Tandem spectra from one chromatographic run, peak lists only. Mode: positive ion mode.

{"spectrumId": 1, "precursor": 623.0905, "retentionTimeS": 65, "ions": [[289.969,8],[331.987,12],[351.992,12],[394.007,20],[414.014,12],[416.011,9],[456.028,16],[458.024,8],[476.035,24],[478.035,41],[540.057,93],[541.061,14],[558.068,34],[623.091,100]]}

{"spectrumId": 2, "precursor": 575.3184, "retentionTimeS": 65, "ions": [[198.131,9],[214.126,6],[216.144,100],[217.147,10],[232.140,15],[232.930,6],[234.155,56],[235.160,8],[378.214,12],[396.222,23],[521.289,6],[539.293,8],[557.308,13],[575.318,28]]}

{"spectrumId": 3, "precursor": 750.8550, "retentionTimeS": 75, "ions": [[106.961,9],[122.935,50],[174.954,11],[190.930,29],[206.904,8],[242.948,65],[258.924,100],[260.921,17],[274.898,40],[326.917,14],[378.937,13],[394.910,21],[410.886,10],[462.908,10]]}

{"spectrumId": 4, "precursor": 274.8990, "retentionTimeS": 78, "ions": [[113.103,10],[122.935,100],[123.937,10],[124.931,6],[168.143,7],[232.159,6],[234.136,5],[238.142,18],[254.275,5]]}

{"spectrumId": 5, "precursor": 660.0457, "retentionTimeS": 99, "ions": [[189.115,100],[212.161,28],[230.172,33],[274.168,23],[443.246,23],[479.109,22],[587.319,26],[605.321,56],[606.322,22],[623.341,74],[624.349,25],[641.358,62],[642.356,38],[643.362,25]]}

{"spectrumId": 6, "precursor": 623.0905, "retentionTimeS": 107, "ions": [[289.988,6],[332.003,13],[352.010,8],[394.030,22],[396.022,5],[414.039,12],[416.036,15],[456.058,19],[458.047,5],[476.065,23],[478.061,40],[540.087,100],[541.092,12],[558.101,31]]}

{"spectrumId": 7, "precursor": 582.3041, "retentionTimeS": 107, "ions": [[128.089,14],[239.136,21],[336.208,18],[338.260,20],[348.210,16],[368.277,13],[444.263,13],[468.272,31],[510.278,13],[528.297,50],[546.313,100],[547.315,19],[548.364,13],[564.328,34]]}

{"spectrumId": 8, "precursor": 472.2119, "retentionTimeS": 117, "ions": [[130.071,28],[174.100,36],[223.177,29],[225.155,23],[226.104,46],[274.132,48],[288.149,40],[292.149,46],[293.150,25],[306.165,25],[316.153,37],[334.165,38],[418.202,56],[436.209,100]]}

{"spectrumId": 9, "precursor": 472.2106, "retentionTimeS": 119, "ions": [[138.074,23],[174.102,40],[203.107,30],[226.106,46],[246.133,45],[274.130,44],[288.152,21],[292.148,57],[305.159,27],[316.151,24],[334.161,26],[418.198,50],[436.212,100],[437.214,25]]}

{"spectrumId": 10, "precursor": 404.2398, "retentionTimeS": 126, "ions": [[141.088,9],[195.142,82],[196.144,12],[223.141,80],[225.157,54],[226.161,10],[242.187,9],[254.189,30],[320.210,100],[321.211,21],[322.224,10],[350.225,16],[368.236,11],[386.248,14]]}

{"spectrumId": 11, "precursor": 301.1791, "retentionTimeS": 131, "ions": [[98.077,9],[127.106,100],[141.121,14],[155.104,36],[156.110,9],[158.113,7],[173.093,8],[176.109,8],[180.114,7],[185.121,11],[198.145,8],[210.116,10],[226.160,8],[244.163,15]]}

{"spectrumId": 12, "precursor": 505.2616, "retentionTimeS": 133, "ions": [[112.066,41],[138.079,14],[155.100,15],[174.103,16],[189.114,25],[205.129,100],[206.135,13],[233.126,26],[235.144,39],[253.156,90],[286.181,32],[421.237,42],[422.238,15],[451.251,25]]}

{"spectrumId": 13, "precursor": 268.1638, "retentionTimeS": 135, "ions": [[98.074,19],[110.087,100],[127.105,25],[128.096,18],[155.106,81],[156.101,36],[175.144,36],[184.135,16],[211.140,94],[223.190,24],[225.165,22],[226.161,19],[228.161,27],[257.162,16]]}

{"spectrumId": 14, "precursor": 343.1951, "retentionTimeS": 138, "ions": [[100.036,16],[110.087,11],[127.105,100],[155.105,39],[162.046,12],[166.085,10],[166.122,10],[169.087,12],[181.128,25],[189.114,32],[209.126,27],[225.124,12],[284.164,11],[286.193,31]]}

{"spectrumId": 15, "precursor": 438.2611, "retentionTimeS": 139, "ions": [[205.124,24],[215.135,48],[217.163,18],[290.192,12],[318.225,100],[319.230,22],[356.166,13],[378.253,16],[382.220,16],[385.224,20],[402.260,19],[411.275,15],[419.786,15],[420.275,13]]}

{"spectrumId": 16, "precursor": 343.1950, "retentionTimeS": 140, "ions": [[97.041,18],[110.088,38],[116.089,20],[127.057,16],[127.107,100],[155.103,17],[162.044,20],[173.118,25],[181.123,47],[189.114,53],[199.137,19],[209.126,38],[215.143,16],[286.190,25]]}

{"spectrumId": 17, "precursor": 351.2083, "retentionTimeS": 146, "ions": [[126.110,51],[128.090,18],[164.131,44],[171.111,19],[176.130,20],[188.120,57],[191.143,15],[201.156,17],[223.177,23],[265.157,53],[266.165,26],[267.176,100],[313.189,41],[314.192,17]]}

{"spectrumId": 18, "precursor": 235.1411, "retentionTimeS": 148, "ions": [[98.076,5],[110.088,100],[111.088,12],[121.063,5],[136.095,6],[138.089,5],[154.096,8],[162.127,21],[166.091,9],[190.128,10],[207.160,13],[217.141,21],[218.122,5],[218.145,6]]}

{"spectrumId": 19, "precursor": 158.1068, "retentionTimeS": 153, "ions": [[95.076,4],[96.025,6],[112.103,100],[113.108,11],[113.979,7],[131.098,6],[138.035,6],[141.089,7]]}

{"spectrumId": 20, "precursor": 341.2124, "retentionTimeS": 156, "ions": [[126.074,9],[130.068,19],[130.112,6],[147.100,47],[150.114,7],[156.092,6],[158.115,7],[167.107,8],[169.088,10],[175.144,6],[195.102,8],[227.137,19],[244.166,100],[245.167,16]]}

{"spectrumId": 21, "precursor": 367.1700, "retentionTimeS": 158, "ions": [[159.104,22],[168.093,19],[169.087,36],[188.120,30],[194.071,23],[216.118,28],[216.156,24],[267.140,22],[269.151,20],[283.134,59],[283.173,23],[331.164,21],[332.183,73],[350.197,100]]}

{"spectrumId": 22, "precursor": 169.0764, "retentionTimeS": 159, "ions": [[96.057,7],[98.110,16],[105.901,7],[106.081,8],[107.089,7],[110.088,7],[113.083,7],[115.105,8],[134.082,100],[134.107,9],[139.151,7],[142.092,8],[152.091,9],[153.091,11]]}

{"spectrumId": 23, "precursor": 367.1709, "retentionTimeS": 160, "ions": [[159.100,17],[169.084,31],[170.101,24],[188.120,21],[194.076,15],[239.142,23],[269.155,34],[283.135,46],[283.164,25],[331.160,28],[332.183,56],[349.181,15],[350.196,100],[351.202,14]]}

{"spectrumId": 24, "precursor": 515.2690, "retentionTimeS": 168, "ions": [[112.103,71],[115.105,64],[155.070,100],[159.101,41],[170.072,27],[172.095,47],[187.096,37],[205.111,38],[269.116,33],[294.172,33],[311.191,34],[344.209,42],[369.218,29],[386.234,83]]}

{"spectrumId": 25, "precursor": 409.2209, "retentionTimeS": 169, "ions": [[150.113,89],[154.108,25],[180.129,31],[198.141,52],[216.154,45],[217.164,20],[225.158,25],[226.105,31],[227.139,33],[227.171,21],[325.188,100],[327.202,22],[373.220,38],[374.223,27]]}

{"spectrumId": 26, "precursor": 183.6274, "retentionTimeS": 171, "ions": [[100.946,8],[105.947,7],[107.037,8],[110.087,100],[117.974,7],[118.082,6],[118.961,10],[134.991,6],[136.096,15],[136.972,6],[139.134,6],[156.101,69],[162.127,6],[175.162,6]]}

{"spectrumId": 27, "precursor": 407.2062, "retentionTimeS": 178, "ions": [[216.149,28],[221.160,41],[227.136,47],[227.172,26],[269.185,32],[323.174,41],[324.200,47],[324.234,41],[325.187,100],[335.172,30],[353.189,25],[354.222,29],[371.198,43],[391.228,26]]}

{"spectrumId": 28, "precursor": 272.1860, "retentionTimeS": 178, "ions": [[120.102,6],[123.073,6],[141.088,12],[165.125,15],[169.090,4],[169.159,15],[175.151,6],[179.144,4],[183.144,11],[210.155,5],[211.140,100],[212.142,29],[213.144,8],[270.198,7]]}

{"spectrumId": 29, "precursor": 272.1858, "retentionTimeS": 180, "ions": [[110.088,9],[141.086,20],[148.099,7],[156.099,9],[165.127,15],[169.159,41],[175.143,9],[183.144,7],[185.123,6],[197.156,6],[211.140,100],[212.142,23],[257.205,6],[270.196,32]]}

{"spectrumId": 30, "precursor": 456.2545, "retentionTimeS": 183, "ions": [[102.069,11],[130.080,9],[135.078,13],[143.099,9],[155.105,13],[171.101,36],[185.117,10],[189.112,71],[189.139,10],[192.130,11],[268.180,29],[286.183,100],[287.182,17],[438.291,10]]}

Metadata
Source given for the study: Colostethus panamansis
Instrument: maXis
Study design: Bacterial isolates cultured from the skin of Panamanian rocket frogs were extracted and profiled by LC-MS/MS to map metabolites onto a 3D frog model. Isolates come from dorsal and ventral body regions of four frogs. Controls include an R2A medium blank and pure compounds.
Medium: R2A broth
Extract: ethyl acetate
Setting: dorsal skin
Project: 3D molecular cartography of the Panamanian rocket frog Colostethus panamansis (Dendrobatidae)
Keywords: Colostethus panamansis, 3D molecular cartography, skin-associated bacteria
